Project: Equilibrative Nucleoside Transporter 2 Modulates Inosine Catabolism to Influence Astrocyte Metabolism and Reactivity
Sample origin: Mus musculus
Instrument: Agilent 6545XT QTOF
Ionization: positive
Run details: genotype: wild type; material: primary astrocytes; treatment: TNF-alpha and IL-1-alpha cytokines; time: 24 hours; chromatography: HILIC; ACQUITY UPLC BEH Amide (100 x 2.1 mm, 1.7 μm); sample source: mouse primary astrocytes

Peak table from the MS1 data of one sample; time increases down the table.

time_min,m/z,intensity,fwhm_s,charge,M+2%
4.90,162.899,5.1e2,24,-,-
4.90,129.102,2.6e2,3,-,-
4.90,90.110,3.1e2,8,-,-
4.92,130.142,1.3e3,74,-,-
4.93,198.196,1.4e3,74,-,-
4.93,298.813,8.0e2,23,-,-
4.93,471.102,6.9e2,2,-,-
4.93,420.750,5.2e2,23,-,-
4.93,560.078,3.4e2,2,-,-
4.94,200.094,5.8e2,21,-,-
4.95,144.927,8.9e2,25,-,-
4.95,75.092,4.9e2,14,-,-
4.95,82.998,3.4e2,6,-,-
4.96,282.839,5.7e2,24,-,-
4.96,354.778,5.0e2,23,-,-
4.96,314.785,3.2e2,2,-,-
4.97,165.054,3.8e2,12,-,-
4.97,322.831,3.1e2,11,-,-
4.97,213.207,3.1e2,8,-,-
4.98,404.776,4.5e2,21,-,-
4.98,246.181,3.5e2,3,-,-
4.99,103.955,5.5e2,25,-,-
5.00,468.093,7.5e2,4,-,-
5.00,426.047,7.3e2,3,-,-
5.00,370.052,4.9e2,3,-,-
5.00,423.980,4.0e2,3,-,-
5.00,130.159,4.0e2,51,-,-
5.00,152.070,3.9e2,5,-,-
5.00,408.007,3.5e2,3,-,-
5.00,95.060,2.8e2,8,-,-
5.01,169.085,4.1e2,10,-,-
5.01,119.035,3.9e2,3,-,-
5.02,96.080,7.8e2,73,-,-
5.02,386.024,6.8e2,4,-,-
5.02,79.054,3.6e2,10,-,-
5.02,399.346,2.6e2,8,-,-
5.03,515.153,5.9e2,3,-,-
5.04,261.174,1.2e3,22,-,-
5.05,222.112,5.4e2,73,-,-
5.07,113.060,4.3e2,30,-,-
5.07,90.110,3.9e2,13,-,-
5.07,705.977,3.9e2,2,-,-
5.08,202.179,5.1e2,79,-,-
5.09,668.023,1.1e3,4,-,-
5.09,683.997,9.7e2,3,-,-
5.09,186.075,6.9e2,4,-,-
5.09,138.055,4.9e2,3,-,-
5.09,345.129,3.7e2,14,-,-
5.09,630.069,1.0e3,4,-,-
5.09,333.194,5.1e2,5,-,-
5.09,446.134,3.2e2,4,-,-
5.09,144.065,3.2e2,3,-,-
5.09,103.086,2.4e2,3,-,-
5.10,258.110,7.7e2,5,-,-
5.10,196.868,6.7e2,3,-,-
5.10,322.259,6.2e2,22,-,-
5.10,111.080,4.8e2,12,-,-
5.10,104.071,3.7e2,3,-,-
5.11,122.081,5.0e2,21,-,-
5.11,109.101,3.6e2,25,-,-
5.11,127.075,2.7e2,2,-,-
5.12,212.841,7.7e2,4,-,-
5.13,702.069,6.2e2,3,-,-
5.13,320.217,5.6e2,9,-,-
5.13,686.096,3.1e2,2,-,-
5.14,70.065,7.1e2,57,-,-
5.14,123.055,6.7e2,6,-,-
5.14,437.301,3.7e2,30,-,-
5.15,335.073,5.7e2,2,-,-
5.16,139.075,3.8e2,30,-,-
5.16,213.207,3.1e2,5,-,-
5.16,186.197,2.7e2,3,-,-
5.17,178.873,7.2e2,6,-,-
5.17,338.805,3.9e2,4,-,-
5.18,125.107,1.1e3,62,-,-
5.18,298.813,6.3e2,4,-,-
5.18,436.724,2.1e2,2,-,-
5.19,142.142,6.5e2,65,-,-
5.19,162.898,4.8e2,4,-,-
5.19,282.838,4.4e2,4,-,-
5.19,75.092,3.0e2,5,-,-
5.19,159.168,9.1e2,35,-,-
5.19,82.914,4.6e2,94,-,-
5.19,94.930,4.0e2,5,-,-
5.19,140.126,3.1e2,8,-,-
5.21,109.076,4.5e2,46,-,-
5.22,112.051,1.2e3,3,-,-
5.22,549.050,5.7e2,2,-,-
5.22,348.070,5.0e2,3,-,-
5.22,325.043,4.8e2,2,-,-
5.22,565.024,3.8e2,2,-,-
5.23,109.064,3.9e2,11,-,-
5.24,700.147,1.2e3,2,-,-
5.24,490.223,6.5e2,2,-,-
5.24,253.970,4.1e2,3,-,-
5.24,91.054,3.9e2,44,-,-
5.24,634.113,1.4e3,2,-,-
5.24,234.024,1.3e3,3,-,-
5.24,194.032,1.1e3,3,-,-
5.24,184.072,7.4e2,4,-,-
5.24,656.093,6.8e2,2,-,-
5.24,98.000,6.5e2,3,-,-
5.24,87.055,5.2e2,2,-,-
5.24,84.045,4.7e2,19,-,-
5.24,483.015,3.0e2,2,-,-
5.25,672.067,7.6e2,2,-,-
5.25,304.161,3.6e2,2,-,-
5.25,165.054,3.0e2,6,-,-
5.25,174.896,2.9e2,3,-,-
5.26,548.107,7.4e2,3,-,-
5.26,446.134,4.8e2,8,-,-
5.26,269.944,4.7e2,3,-,-
5.26,463.317,4.2e2,28,-,-
5.26,465.229,3.7e2,3,-,-
5.27,375.097,1.1e3,11,-,-
5.27,99.044,6.1e2,28,-,-
5.27,429.238,4.4e2,30,-,-
5.27,101.060,4.2e2,28,-,-
5.27,402.096,3.2e2,5,-,-
5.28,196.877,6.2e2,5,-,-
5.28,212.851,6.0e2,5,-,-
5.28,167.107,4.4e2,40,-,-
5.29,138.066,6.1e2,11,-,-
5.29,115.076,5.0e2,32,-,-
5.29,142.142,4.8e2,7,-,-
5.29,178.873,5.0e2,6,-,-
5.29,128.126,4.6e2,6,-,-
5.29,94.929,3.4e2,2,-,-
5.30,144.927,7.1e2,5,-,-
5.30,153.138,4.9e2,7,-,-
5.30,78.985,4.5e2,21,-,-
5.31,58.065,1.1e3,61,-,-
5.31,123.055,3.0e2,5,-,-
5.32,99.081,8.8e2,55,-,-
5.32,156.149,7.4e2,20,-,-
5.32,362.014,7.0e2,3,-,-
5.32,345.130,3.2e2,2,-,-
5.33,112.051,1.3e3,3,-,-
5.33,447.066,9.9e2,4,-,-
5.33,298.096,7.2e2,6,-,-
5.33,346.040,5.1e2,3,-,-
5.33,81.070,4.6e2,50,-,-
5.33,405.009,3.5e2,3,-,-
5.33,251.160,3.4e2,6,-,-
5.33,204.226,3.0e2,5,-,-
5.34,349.053,1.3e3,3,-,-
5.34,408.990,1.2e3,4,-,-
5.34,86.060,6.7e2,39,-,-
5.34,172.181,6.0e2,7,-,-
5.34,81.913,4.7e2,93,-,-
5.34,430.972,4.7e2,3,-,-
5.34,424.964,1.2e3,4,-,-
5.34,97.028,9.8e2,5,-,-
5.34,357.123,8.7e2,5,-,-
5.34,446.947,7.0e2,4,-,-
5.34,59.060,4.7e2,30,-,-
5.34,393.016,3.5e2,2,-,-
5.34,102.055,2.8e2,4,-,-
5.35,124.086,3.9e2,11,-,-
5.35,468.928,3.4e2,2,-,-
5.36,147.169,6.9e2,7,-,-
5.36,125.071,3.5e2,8,-,-
5.37,104.071,3.7e2,14,-,-
5.37,90.110,3.6e2,6,-,-
5.37,199.143,3.1e2,2,-,-
5.38,99.099,5.2e2,8,-,-
5.39,212.851,6.8e2,2,-,-
5.39,139.051,4.0e2,4,-,-
5.39,203.150,1.2e3,3,-,-
5.39,196.877,9.4e2,2,-,-
5.39,116.107,6.3e2,15,-,-
5.39,201.102,5.4e2,11,-,-
5.39,84.045,4.6e2,3,-,-
5.40,121.101,5.4e2,50,-,-
5.40,200.094,5.3e2,13,-,-
5.40,310.828,5.1e2,7,-,-
5.40,103.955,5.0e2,21,-,-
5.40,278.879,4.1e2,2,-,-
5.40,156.042,4.1e2,2,-,-
5.41,294.854,7.0e2,3,-,-
5.41,250.986,3.6e2,11,-,-
5.41,137.097,3.4e2,2,-,-
5.42,174.896,1.3e3,9,-,-
5.42,142.948,3.6e2,7,-,-
5.42,139.075,3.1e2,3,-,-
5.43,158.922,7.5e2,8,-,-
5.43,165.054,3.6e2,6,-,-
5.44,280.963,4.7e2,7,-,-
5.44,136.939,2.7e2,4,-,-
5.44,416.859,5.3e2,6,-,-
5.44,252.053,2.9e2,2,-,-
5.45,400.899,3.8e2,5,-,-
5.45,116.011,3.2e2,3,-,-
5.46,454.815,4.1e2,5,-,-
5.47,450.017,9.0e2,3,-,-
5.47,348.070,6.3e2,3,-,-
5.50,223.976,8.8e2,22,-,-
5.51,251.982,4.4e2,18,-,-
5.53,153.091,2.9e2,4,-,-
5.54,137.096,3.5e2,3,-,-
